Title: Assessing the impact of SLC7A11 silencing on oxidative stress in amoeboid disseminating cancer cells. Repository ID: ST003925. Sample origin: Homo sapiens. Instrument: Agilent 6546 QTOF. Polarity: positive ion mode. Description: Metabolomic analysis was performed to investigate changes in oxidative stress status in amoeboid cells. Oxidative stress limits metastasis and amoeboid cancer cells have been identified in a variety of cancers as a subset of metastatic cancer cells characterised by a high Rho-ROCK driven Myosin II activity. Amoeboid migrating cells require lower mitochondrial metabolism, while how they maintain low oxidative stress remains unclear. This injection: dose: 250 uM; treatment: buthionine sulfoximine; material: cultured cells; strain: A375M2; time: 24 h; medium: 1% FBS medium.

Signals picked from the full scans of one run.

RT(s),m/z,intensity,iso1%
1179,460.287,4.9e3,-
1179,502.376,4.6e3,-
1179,980.705,4.1e3,-
1179,466.262,4.1e3,-
1180,419.180,8.4e3,-
1180,612.553,6.7e3,-
1180,525.285,5.4e3,-
1180,722.505,4.7e3,-
1180,347.219,4.6e3,-
1180,557.437,4.2e3,-
1181,105.069,1.8e4,-
1181,137.059,1.1e4,-
1181,117.069,1.0e4,-
1181,146.072,8.0e3,-
1181,131.048,7.7e3,-
1181,145.064,6.6e3,-
1181,336.216,6.2e3,-
1181,103.053,6.1e3,-
1181,273.090,5.5e3,-
1181,1035.374,5.4e3,-
1181,784.572,4.5e3,-
1181,270.278,4.4e3,-
1181,105.044,4.2e3,-
1182,165.054,2.5e4,-
1182,133.100,2.0e4,-
1182,575.331,1.6e4,48
1182,219.137,1.4e4,-
1182,435.197,1.1e4,-
1182,222.130,1.1e4,-
1182,115.053,1.1e4,-
1182,322.236,1.0e4,-
1182,477.273,1.0e4,-
1182,259.168,8.5e3,-
1182,121.064,8.3e3,-
1182,164.082,8.0e3,-
1182,193.121,8.0e3,-
1182,295.223,7.7e3,-
1182,217.157,6.2e3,-
1182,149.059,5.5e3,-
1182,141.069,5.3e3,-
1182,128.061,4.5e3,-
1182,673.527,4.3e3,-
1183,419.434,7.1e3,-
1183,460.412,6.7e3,-
1183,651.273,5.3e3,-
1183,964.709,5.2e3,-
1183,646.319,5.1e3,-
1184,607.240,2.0e4,-
1184,585.257,1.4e4,-
1184,367.165,8.3e3,-
1184,327.173,5.5e3,-
1184,455.275,4.4e3,-
1184,840.566,4.2e3,-
1185,734.557,4.6e3,-
1185,469.384,4.3e3,-
1186,345.183,1.1e4,-
1186,936.678,6.6e3,60
1186,535.447,4.9e3,-
1186,388.359,4.5e3,-
1187,147.080,1.1e4,-
1187,237.126,7.8e3,-
1187,796.538,7.1e3,59
1187,317.208,6.3e3,-
1187,143.085,6.1e3,-
1187,792.564,5.5e3,64
1187,305.208,4.1e3,-
1188,499.221,1.8e4,-
1188,105.033,1.4e4,-
1188,321.238,8.0e3,-
1188,311.323,6.5e3,-
1188,941.632,6.1e3,72
1188,681.479,4.7e3,-
1188,123.080,4.5e3,-
1188,880.510,4.2e3,-
1188,438.376,4.1e3,-
1189,748.536,7.6e3,54
1189,291.193,5.6e3,-
1189,835.598,4.2e3,-
1190,367.188,1.4e4,-
1190,752.512,9.7e3,-
1190,429.261,6.1e3,-
1190,753.499,5.9e3,-
1190,367.205,4.3e3,-
1191,479.259,2.2e4,-
1191,474.303,8.4e3,-
1191,613.294,6.6e3,-
1191,757.466,5.7e3,-
1191,389.171,4.7e3,-
1191,518.318,4.6e3,-
1192,327.214,1.5e4,-
1192,437.191,1.3e4,-
1192,227.126,9.4e3,-
1192,245.137,7.7e3,-
1193,512.282,1.8e4,-
1193,497.212,1.7e4,-
1193,530.421,9.4e3,-
1193,709.467,8.4e3,-
1193,262.142,4.2e3,-
1194,708.486,8.9e3,-
1194,704.512,8.4e3,-
1194,565.295,7.8e3,-
1194,713.440,7.6e3,-
1194,261.183,5.0e3,-
1194,507.367,4.2e3,-
1195,366.137,1.4e4,-
1196,237.110,1.4e4,-
